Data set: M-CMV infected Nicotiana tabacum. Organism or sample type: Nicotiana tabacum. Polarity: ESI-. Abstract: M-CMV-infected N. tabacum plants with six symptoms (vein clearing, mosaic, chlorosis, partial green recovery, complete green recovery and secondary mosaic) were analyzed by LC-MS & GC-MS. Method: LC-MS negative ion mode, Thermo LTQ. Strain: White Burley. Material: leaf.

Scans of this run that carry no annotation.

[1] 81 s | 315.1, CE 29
152.9|100 152.2|30 164.8|15 151.3|13 225.0|9 108.9|9 163.0|8 153.9|7 108.0|5 194.9|5

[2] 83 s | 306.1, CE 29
281.1|100 189.9|51 261.1|45 306.3|39 263.0|37 287.0|37 132.9|34 243.2|28 189.0|27 289.1|27

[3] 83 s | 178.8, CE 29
132.9|100 134.8|44 160.8|18 142.8|11 88.8|6 118.8|5 148.8|4 130.8|4

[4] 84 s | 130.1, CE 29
129.9|100 128.8|4

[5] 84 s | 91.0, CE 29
90.7|100 76.0|1 76.9|1

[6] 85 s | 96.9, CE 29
96.7|100 52.8|2

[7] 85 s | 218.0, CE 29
87.8|100 146.0|8

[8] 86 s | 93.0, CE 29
92.8|100 73.1|1

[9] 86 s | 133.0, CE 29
132.9|100 114.9|1

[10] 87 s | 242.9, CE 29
170.9|100 162.9|91 96.8|7

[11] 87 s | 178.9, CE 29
134.8|100 132.9|69 160.8|58 142.9|31 88.7|18 118.8|16 130.9|5 86.8|4 106.7|4 112.9|4

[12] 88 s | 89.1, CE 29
71.0|100 61.0|72
